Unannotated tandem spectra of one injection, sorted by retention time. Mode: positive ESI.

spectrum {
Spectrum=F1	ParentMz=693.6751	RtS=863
505.283|100
437.184|27
506.293|24
249.052|10
227.061|9
438.156|8
211.037|7
519.239|7
435.156|5
691.290|3
}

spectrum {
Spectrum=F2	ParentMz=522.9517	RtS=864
298.326|100
270.256|96
299.249|28
271.291|18
296.259|5
268.185|4
272.197|2
300.319|2
462.210|2
286.272|1
}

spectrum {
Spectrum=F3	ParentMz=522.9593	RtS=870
298.308|100
270.299|99
271.325|21
299.374|18
255.114|9
503.211|7
300.368|7
297.144|7
503.764|6
327.180|5
}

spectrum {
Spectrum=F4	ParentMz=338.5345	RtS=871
303.263|100
321.308|51
135.109|9
121.158|9
191.132|8
304.232|7
123.084|7
205.086|6
109.052|6
111.104|5
}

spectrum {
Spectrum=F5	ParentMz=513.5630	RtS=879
479.312|100
283.219|36
496.346|35
256.154|30
327.177|28
495.107|26
264.138|24
255.160|22
455.205|21
339.135|21
}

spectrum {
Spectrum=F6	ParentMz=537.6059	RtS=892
255.096|100
197.078|19
491.350|15
256.136|13
213.108|6
491.014|5
492.304|5
493.407|4
239.025|2
448.340|1
}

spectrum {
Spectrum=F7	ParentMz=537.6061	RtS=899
255.100|100
197.101|14
256.096|13
213.053|8
253.089|4
198.105|3
479.370|3
493.273|2
257.225|2
491.277|2
}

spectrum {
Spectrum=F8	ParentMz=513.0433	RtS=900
255.107|100
477.233|45
256.109|21
478.332|16
495.315|16
493.245|15
197.045|14
494.403|13
327.155|12
213.104|10
}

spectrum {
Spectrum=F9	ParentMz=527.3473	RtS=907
255.122|100
491.377|20
525.386|19
327.128|14
256.105|10
197.062|8
213.133|7
507.377|5
270.298|5
509.322|5
}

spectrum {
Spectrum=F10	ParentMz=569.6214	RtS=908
313.169|100
255.123|37
271.098|20
314.152|14
513.107|8
256.116|5
457.119|4
272.093|4
213.027|4
371.108|2
}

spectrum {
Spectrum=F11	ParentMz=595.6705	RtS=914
313.139|100
255.080|28
271.126|19
314.150|10
272.107|4
256.091|3
213.062|3
214.008|2
273.110|2
}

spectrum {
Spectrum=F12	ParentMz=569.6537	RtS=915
313.140|100
255.155|25
271.100|17
513.142|14
457.088|10
535.354|7
314.186|7
413.063|5
272.083|5
458.038|4
}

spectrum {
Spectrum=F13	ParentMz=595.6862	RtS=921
313.146|100
255.115|31
271.080|16
314.187|13
256.114|4
272.041|2
213.055|2
537.441|1
273.089|1
562.333|1
}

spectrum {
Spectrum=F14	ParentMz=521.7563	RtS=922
461.306|100
239.085|47
462.324|27
240.103|8
463.351|8
295.132|7
421.168|6
512.788|5
503.111|5
467.149|4
}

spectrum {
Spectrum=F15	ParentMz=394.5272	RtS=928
134.113|100
323.234|57
268.113|34
322.223|34
269.107|11
282.129|10
324.218|9
267.215|7
135.123|6
251.095|6
}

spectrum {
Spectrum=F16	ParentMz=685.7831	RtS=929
617.462|100
515.214|68
625.131|37
377.210|35
429.266|27
249.054|27
545.084|26
611.492|25
297.959|22
521.273|21
}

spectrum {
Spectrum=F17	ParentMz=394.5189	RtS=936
268.150|100
134.086|100
269.163|55
323.232|51
336.222|40
335.233|32
377.269|32
322.216|24
311.175|24
267.088|19
}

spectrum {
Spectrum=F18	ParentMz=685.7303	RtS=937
683.366|100
429.230|89
427.108|84
430.191|71
617.554|69
640.278|68
392.142|67
404.084|66
611.284|64
649.212|57
}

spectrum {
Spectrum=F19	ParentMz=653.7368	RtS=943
371.177|100
313.153|33
329.145|24
372.230|15
271.101|11
314.160|4
330.141|4
373.140|2
272.145|2
595.425|1
}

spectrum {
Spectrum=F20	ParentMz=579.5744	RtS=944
519.356|100
297.122|40
520.332|29
461.298|11
237.096|10
521.306|6
462.331|5
239.082|5
298.170|4
255.062|3
}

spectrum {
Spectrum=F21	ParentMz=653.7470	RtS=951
371.175|100
313.140|46
329.118|34
372.210|23
271.137|9
314.130|8
330.138|7
574.661|7
619.397|5
484.161|4
}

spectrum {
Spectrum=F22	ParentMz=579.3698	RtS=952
519.388|100
297.134|36
547.306|32
520.453|26
562.356|23
265.137|15
547.494|15
577.242|14
277.134|13
548.348|10
}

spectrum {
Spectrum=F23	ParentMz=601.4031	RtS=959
599.419|100
349.136|38
350.164|8
563.371|5
459.301|4
545.368|4
471.315|3
505.348|3
467.230|3
415.117|3
}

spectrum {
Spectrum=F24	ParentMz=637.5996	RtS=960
577.369|100
355.171|52
578.344|36
519.420|20
579.313|16
297.151|14
295.140|11
356.235|8
520.348|6
313.130|5
}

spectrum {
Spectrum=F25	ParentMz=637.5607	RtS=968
577.333|100
355.137|61
578.361|37
297.118|16
579.286|14
519.329|14
295.121|13
520.346|9
313.127|6
356.113|6
}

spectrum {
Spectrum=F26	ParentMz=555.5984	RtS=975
519.363|100
520.353|24
461.309|20
521.360|5
273.140|3
237.101|3
462.537|2
462.273|2
179.065|2
}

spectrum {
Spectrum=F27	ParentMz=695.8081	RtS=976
635.386|100
413.205|62
636.384|35
577.419|24
355.141|21
353.182|15
637.355|13
295.137|10
578.340|9
414.175|9
}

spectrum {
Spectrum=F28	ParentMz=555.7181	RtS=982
519.351|100
520.344|28
461.347|15
323.276|5
462.322|4
521.284|4
273.066|3
237.113|2
327.116|1
371.115|1
}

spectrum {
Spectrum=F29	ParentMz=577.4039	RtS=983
535.327|100
295.129|57
536.333|26
253.101|14
575.355|11
237.159|7
537.289|6
296.128|4
195.055|3
265.165|3
}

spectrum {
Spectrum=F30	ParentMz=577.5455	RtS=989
535.328|100
295.143|54
536.300|25
237.110|16
253.087|12
296.174|10
560.396|7
537.391|5
254.084|4
521.376|3
}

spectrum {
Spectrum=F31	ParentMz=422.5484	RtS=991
336.203|100
134.122|44
337.207|42
296.215|13
274.192|13
322.302|13
148.071|12
195.028|11
338.273|8
350.199|7
}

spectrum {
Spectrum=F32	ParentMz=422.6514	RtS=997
336.211|100
134.118|52
337.183|47
148.077|13
296.209|12
351.201|8
322.209|7
135.112|6
338.266|6
350.218|4
}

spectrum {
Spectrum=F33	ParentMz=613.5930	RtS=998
577.369|100
578.360|29
519.350|28
520.370|8
579.396|6
295.159|5
331.163|4
521.382|2
333.099|2
237.006|1
}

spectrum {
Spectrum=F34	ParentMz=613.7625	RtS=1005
577.366|100
578.361|34
519.341|28
520.345|10
579.311|6
331.162|5
295.181|2
323.174|2
521.581|2
415.299|2
}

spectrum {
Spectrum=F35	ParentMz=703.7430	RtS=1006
503.154|100
577.249|96
350.150|78
685.218|56
454.496|48
673.272|46
659.341|46
677.459|42
686.335|40
407.065|39
}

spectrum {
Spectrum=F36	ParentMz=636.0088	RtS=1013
593.382|100
353.186|58
601.392|39
339.248|35
594.340|24
311.139|19
269.135|17
295.167|14
354.224|14
313.211|12
}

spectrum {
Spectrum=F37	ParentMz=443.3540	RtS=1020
261.038|100
374.198|41
427.200|31
424.179|30
337.172|28
441.211|26
315.203|25
423.398|25
318.243|25
400.195|24
}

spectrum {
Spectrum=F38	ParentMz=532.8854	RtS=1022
531.304|100
195.035|63
349.070|57
251.087|48
515.223|40
475.236|34
516.221|18
514.415|18
487.194|15
361.192|13
}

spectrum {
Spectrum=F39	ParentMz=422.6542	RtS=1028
336.231|100
337.249|25
148.083|11
322.231|10
195.078|10
350.267|8
134.120|6
239.100|5
377.231|5
351.236|4
}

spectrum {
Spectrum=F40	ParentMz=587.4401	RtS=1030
530.284|100
474.257|62
335.127|35
531.293|29
475.263|26
532.340|9
295.232|8
364.209|8
214.928|7
402.389|6
}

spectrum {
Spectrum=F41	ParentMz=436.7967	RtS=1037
350.256|100
336.256|48
134.130|36
337.240|25
351.248|23
148.101|16
364.218|9
391.196|8
310.280|8
322.235|7
}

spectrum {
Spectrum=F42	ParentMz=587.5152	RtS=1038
530.286|100
474.239|95
569.260|45
295.247|37
543.325|31
529.238|28
531.212|25
372.117|23
475.245|22
283.220|18
}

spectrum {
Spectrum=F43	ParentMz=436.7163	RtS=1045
350.240|100
336.241|78
351.280|37
337.245|26
134.110|25
322.222|17
148.090|15
364.287|10
391.196|9
338.288|9
}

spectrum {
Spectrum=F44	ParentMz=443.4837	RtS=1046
261.093|100
374.224|53
344.096|34
396.929|27
267.196|24
425.282|22
399.219|22
318.091|21
424.680|21
315.147|19
}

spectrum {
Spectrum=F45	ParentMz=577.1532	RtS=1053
575.310|100
291.079|16
265.248|13
559.202|12
235.070|10
393.210|10
269.290|6
561.282|6
311.131|5
239.197|5
}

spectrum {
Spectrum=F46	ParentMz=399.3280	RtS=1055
300.113|100
296.283|99
327.267|52
244.186|50
283.134|50
354.201|44
384.002|43
329.202|41
381.268|41
313.178|38
}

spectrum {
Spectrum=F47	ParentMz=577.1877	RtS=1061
575.286|100
265.272|54
291.068|47
559.256|27
530.082|27
405.246|19
263.279|19
235.098|17
319.163|13
561.112|12
}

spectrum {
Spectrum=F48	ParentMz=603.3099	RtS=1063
265.239|100
322.293|47
248.220|43
413.314|42
319.224|37
529.457|35
527.347|33
247.233|30
559.072|28
535.440|28
}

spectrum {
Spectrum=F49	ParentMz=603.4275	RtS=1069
265.274|100
247.198|85
585.171|83
592.636|67
493.055|65
215.192|62
263.198|57
338.173|56
341.297|55
575.467|55
}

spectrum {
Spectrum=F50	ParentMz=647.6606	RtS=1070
441.262|100
591.325|49
442.256|27
385.150|24
592.317|18
329.161|13
347.130|13
235.065|9
291.067|7
535.271|7
}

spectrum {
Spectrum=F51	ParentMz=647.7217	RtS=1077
441.230|100
591.314|50
385.203|30
329.111|26
442.271|25
347.126|21
592.306|19
291.011|11
235.017|11
386.199|8
}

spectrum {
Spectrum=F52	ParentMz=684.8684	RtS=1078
428.965|100
430.026|35
355.006|27
430.992|12
668.575|9
268.929|9
668.275|7
665.593|6
667.300|6
673.205|5
}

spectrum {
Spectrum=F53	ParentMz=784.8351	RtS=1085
669.210|100
764.396|86
703.371|80
603.497|73
704.573|53
643.570|53
760.192|51
763.641|50
718.343|42
764.551|38
}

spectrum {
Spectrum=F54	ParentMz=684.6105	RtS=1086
429.016|100
429.974|36
354.985|16
665.537|15
668.537|14
664.473|13
430.988|11
427.183|9
666.501|9
358.960|7
}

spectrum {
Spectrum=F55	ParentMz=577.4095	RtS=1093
502.384|100
553.980|92
553.585|92
555.405|90
194.209|75
537.970|65
568.057|65
313.239|64
440.897|61
519.720|60
}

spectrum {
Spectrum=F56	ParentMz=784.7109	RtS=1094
761.807|100
685.280|85
333.711|74
739.414|71
742.260|62
686.400|54
619.169|53
603.588|51
573.661|48
721.616|48
}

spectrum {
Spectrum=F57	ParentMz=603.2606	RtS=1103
555.698|100
527.488|60
586.714|56
245.232|52
566.029|47
490.116|43
504.298|42
485.460|41
585.907|40
584.856|40
}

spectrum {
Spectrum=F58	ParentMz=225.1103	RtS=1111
200.904|100
207.009|86
203.990|28
205.825|25
182.803|16
204.936|13
207.897|9
165.084|9
194.961|9
190.990|7
}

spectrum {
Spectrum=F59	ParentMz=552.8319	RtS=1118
361.853|100
455.171|41
493.827|23
491.329|20
453.178|19
494.256|18
492.723|16
454.176|15
523.418|15
496.589|14
}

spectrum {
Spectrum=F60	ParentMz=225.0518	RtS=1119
207.010|100
200.923|32
205.026|23
194.865|13
126.991|13
197.210|6
164.931|6
137.116|5
177.990|4
205.896|4
}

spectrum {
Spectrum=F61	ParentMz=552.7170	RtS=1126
361.834|100
523.535|30
490.767|27
455.153|25
492.894|25
505.574|22
492.553|20
512.457|19
359.874|18
493.304|18
}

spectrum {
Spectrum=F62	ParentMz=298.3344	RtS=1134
280.045|100
180.036|54
281.046|13
279.102|8
181.054|8
182.024|5
153.067|4
119.983|2
147.999|2
252.046|2
}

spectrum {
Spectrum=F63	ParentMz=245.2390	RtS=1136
172.975|100
217.052|46
215.073|34
120.094|31
197.109|19
144.053|14
103.030|14
216.022|12
220.803|11
225.116|11
}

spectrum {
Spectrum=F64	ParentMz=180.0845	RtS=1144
159.909|100
158.911|50
161.084|17
152.866|17
162.834|12
}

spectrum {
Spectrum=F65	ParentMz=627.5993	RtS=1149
618.248|100
256.220|42
570.739|37
561.812|32
562.136|28
609.224|28
284.178|23
569.710|21
562.760|20
496.060|19
}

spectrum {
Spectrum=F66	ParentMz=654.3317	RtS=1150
645.173|100
589.665|80
638.680|59
580.636|54
540.647|52
639.173|44
617.603|40
597.673|40
553.131|38
645.648|34
}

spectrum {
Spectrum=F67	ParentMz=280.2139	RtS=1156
180.007|100
152.998|12
182.029|12
147.978|10
180.972|8
120.150|6
154.044|5
249.019|4
150.031|3
165.084|2
}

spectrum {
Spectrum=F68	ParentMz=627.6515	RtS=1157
256.092|100
609.245|59
618.252|57
618.710|43
584.616|43
575.960|38
538.209|34
476.710|32
565.805|31
568.990|30
}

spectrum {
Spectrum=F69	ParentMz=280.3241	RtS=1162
179.998|100
181.977|13
153.016|11
148.027|9
120.015|7
168.024|4
181.035|3
252.075|3
252.955|3
262.151|3
}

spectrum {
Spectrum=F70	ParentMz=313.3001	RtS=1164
294.990|100
}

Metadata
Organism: Fungi
MS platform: amaZon X
Preparation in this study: Crude extracts of fungal strains in pure culture analysed by UPLC-ESI-MS/MS on an amaZon X ion trap.
Material: crude extract of pure fungal culture
Setting: root endosphere isolate
Method: UPLC-ESI-MS/MS, amaZon X
Study: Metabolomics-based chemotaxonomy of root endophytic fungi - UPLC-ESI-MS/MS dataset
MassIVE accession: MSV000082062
